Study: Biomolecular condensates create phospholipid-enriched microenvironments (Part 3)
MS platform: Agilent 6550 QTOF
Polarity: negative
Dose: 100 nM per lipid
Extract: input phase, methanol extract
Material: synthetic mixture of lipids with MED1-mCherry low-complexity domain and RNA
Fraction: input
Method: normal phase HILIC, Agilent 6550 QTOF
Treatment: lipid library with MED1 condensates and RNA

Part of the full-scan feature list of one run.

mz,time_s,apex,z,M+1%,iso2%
356.171,1553,7.9e3,-,-,-
226.147,1553,7.6e3,-,-,-
304.116,1553,7.0e3,-,-,-
397.187,1553,6.9e3,-,-,-
183.066,1553,6.7e3,-,-,-
136.016,1553,6.2e3,-,-,-
429.211,1554,2.2e4,-,-,-
103.024,1554,2.1e4,-,-,-
351.022,1554,2.0e4,-,-,-
659.085,1554,1.8e4,-,-,-
416.199,1554,1.3e4,-,-,-
347.168,1554,1.2e4,-,-,-
428.213,1554,1.1e4,-,-,-
649.159,1554,9.9e3,-,-,-
255.124,1554,9.7e3,-,-,-
398.202,1554,8.9e3,-,-,-
413.206,1554,7.4e3,-,-,-
227.163,1554,6.9e3,-,-,-
101.024,1554,6.6e3,-,-,-
635.144,1555,3.1e4,1,28,-
173.081,1555,8.3e3,-,-,-
115.004,1555,8.0e3,-,-,-
987.173,1555,7.3e3,-,-,-
657.126,1556,1.9e4,-,-,-
308.044,1556,1.6e4,-,-,-
289.031,1556,1.0e4,-,-,-
192.992,1556,1.0e4,-,-,-
973.155,1556,8.2e3,-,-,-
674.040,1556,7.3e3,-,-,-
951.175,1556,6.6e3,-,-,-
349.003,1556,5.8e3,-,-,-
303.055,1557,1.8e4,-,-,-
347.003,1557,1.3e4,-,-,-
351.047,1557,1.2e4,-,-,-
187.096,1557,1.2e4,-,-,-
622.132,1557,1.2e4,-,-,-
971.198,1557,9.1e3,-,-,-
366.013,1557,7.0e3,-,-,-
350.052,1558,1.8e4,-,-,-
179.015,1558,8.7e3,-,-,-
281.040,1558,8.3e3,-,-,-
130.994,1559,1.8e4,-,-,-
157.060,1559,7.6e3,-,-,-
465.112,1559,7.4e3,-,-,-
143.034,1559,6.9e3,-,-,-
643.111,1560,2.5e4,1,25,-
349.057,1560,1.9e4,-,-,-
131.945,1560,7.9e3,-,-,-
251.015,1560,7.0e3,-,-,-
255.194,1560,6.8e3,-,-,-
957.182,1561,1.5e4,-,-,-
113.989,1561,9.9e3,-,-,-
348.057,1561,9.4e3,-,-,-
205.024,1561,8.8e3,-,-,-
444.109,1562,7.9e3,-,-,-
259.079,1563,9.8e3,-,-,-
949.217,1563,8.2e3,-,-,-
100.012,1563,7.5e3,-,-,-
936.204,1563,6.9e3,-,-,-
295.156,1564,1.4e4,-,-,-
358.995,1564,9.1e3,-,-,-
431.090,1564,7.3e3,-,-,-
177.017,1565,2.0e4,-,-,-
213.149,1565,7.8e3,-,-,-
407.024,1566,7.3e3,-,-,-
935.200,1567,1.8e4,-,-,-
279.160,1567,1.2e4,-,-,-
153.003,1567,9.7e3,-,-,-
201.026,1567,9.2e3,-,-,-
158.940,1568,1.4e4,-,-,-
383.206,1568,1.3e4,-,-,-
249.185,1568,1.0e4,-,-,-
102.006,1568,9.1e3,-,-,-
230.988,1569,1.0e4,-,-,-
251.012,1569,7.1e3,-,-,-
339.017,1570,1.1e4,-,-,-
226.992,1571,1.6e4,-,-,-
255.124,1571,8.2e3,-,-,-
406.095,1571,7.2e3,-,-,-
333.037,1572,8.6e3,-,-,-
259.005,1572,8.3e3,-,-,-
165.020,1573,8.6e3,-,-,-
237.036,1574,2.2e4,-,-,-
281.037,1574,8.0e3,-,-,-
308.194,1575,1.2e4,-,-,-
206.015,1575,1.0e4,-,-,-
287.036,1575,1.0e4,-,-,-
288.034,1576,1.3e4,-,-,-
203.946,1576,1.2e4,-,-,-
367.177,1577,9.1e3,-,-,-
285.077,1577,7.7e3,-,-,-
145.049,1578,1.7e4,-,-,-
87.009,1578,9.9e3,-,-,-
204.033,1578,7.8e3,-,-,-
157.061,1578,7.5e3,-,-,-
464.115,1579,7.8e3,-,-,-
132.037,1580,1.2e4,-,-,-
180.991,1580,1.2e4,-,-,-
132.014,1580,8.7e3,-,-,-
259.002,1580,8.5e3,-,-,-
192.033,1581,2.7e4,-,-,-
387.083,1581,7.7e3,-,-,-
239.032,1582,1.8e4,-,-,-
151.076,1582,1.2e4,-,-,-
463.117,1582,1.1e4,-,-,-
153.003,1582,8.7e3,-,-,-
420.110,1582,8.6e3,-,-,-
328.084,1583,1.1e4,-,-,-
283.264,1583,8.7e3,-,-,-
343.004,1583,8.6e3,-,-,-
465.112,1583,8.2e3,-,-,-
277.144,1584,1.3e4,-,-,-
955.224,1584,1.1e4,-,-,-
161.936,1584,9.6e3,-,-,-
249.035,1584,9.4e3,-,-,-
235.161,1585,1.4e4,-,-,-
255.124,1585,8.2e3,-,-,-
376.986,1586,9.1e3,-,-,-
332.041,1587,1.2e4,-,-,-
222.017,1587,7.8e3,-,-,-
207.009,1588,1.2e4,-,-,-
280.043,1589,9.1e3,-,-,-
464.115,1589,8.0e3,-,-,-
129.092,1590,1.3e4,-,-,-
115.076,1590,1.3e4,-,-,-
641.152,1591,2.4e4,-,-,-
205.024,1591,1.2e4,-,-,-
236.038,1592,1.8e4,-,-,-
276.168,1592,1.2e4,-,-,-
308.999,1592,1.1e4,-,-,-
341.009,1593,1.6e4,-,-,-
417.074,1593,9.8e3,-,-,-
633.186,1594,1.6e4,-,-,-
192.992,1594,1.0e4,-,-,-
165.020,1594,9.4e3,-,-,-
259.003,1594,9.2e3,-,-,-
359.003,1595,9.5e3,-,-,-
157.089,1597,1.2e4,-,-,-
185.155,1598,1.4e4,-,-,-
55.018,1598,9.0e3,-,-,-
445.106,1599,9.8e3,-,-,-
87.009,1599,9.5e3,-,-,-
950.157,1599,9.1e3,-,-,-
197.081,1600,1.5e4,-,-,-
142.995,1600,1.1e4,-,-,-
113.989,1601,1.1e4,-,-,-
235.096,1602,9.8e3,-,-,-
115.040,1603,9.8e3,-,-,-
277.144,1604,1.2e4,-,-,-
209.154,1604,1.2e4,-,-,-
287.037,1605,9.5e3,-,-,-
145.014,1607,1.0e4,-,-,-
133.011,1608,1.5e4,-,-,-
248.040,1609,1.1e4,-,-,-
339.018,1609,9.5e3,-,-,-
463.116,1614,9.2e3,-,-,-
335.045,1615,1.6e4,-,-,-
326.991,1615,1.4e4,-,-,-
154.063,1615,9.7e3,-,-,-
120.035,1616,1.6e4,-,-,-
187.096,1616,9.7e3,-,-,-
212.981,1617,1.3e4,-,-,-
202.999,1617,1.1e4,-,-,-
141.092,1619,1.3e4,-,-,-
308.194,1622,9.9e3,-,-,-
933.242,1623,1.4e4,-,-,-
176.999,1623,1.1e4,-,-,-
650.101,1623,1.1e4,-,-,-
187.062,1624,1.0e4,-,-,-
231.049,1625,1.4e4,-,-,-
328.084,1625,1.1e4,-,-,-
628.139,1625,1.1e4,-,-,-
192.016,1626,1.5e4,-,-,-
351.043,1626,1.2e4,-,-,-
193.011,1627,1.7e4,-,-,-
209.028,1628,1.6e4,-,-,-
942.211,1632,1.2e4,-,-,-
176.021,1633,1.8e4,-,-,-
188.025,1633,1.6e4,-,-,-
75.009,1634,1.4e4,-,-,-
212.981,1635,1.2e4,-,-,-
205.023,1635,1.0e4,-,-,-
289.246,1638,1.3e4,-,-,-
209.154,1638,1.2e4,-,-,-
207.010,1640,1.2e4,-,-,-
309.034,1641,1.2e4,-,-,-
159.066,1642,1.5e4,-,-,-
157.089,1642,1.1e4,-,-,-
115.076,1643,1.2e4,-,-,-
141.092,1645,1.2e4,-,-,-
118.024,1647,1.8e4,-,-,-
131.072,1647,1.5e4,-,-,-
177.000,1647,1.2e4,-,-,-
192.016,1651,1.5e4,-,-,-
180.990,1654,1.2e4,-,-,-
192.031,1658,2.6e4,-,-,-
294.984,1659,1.4e4,-,-,-
275.056,1659,1.4e4,-,-,-
192.034,1662,2.4e4,-,-,-
347.003,1662,1.3e4,-,-,-
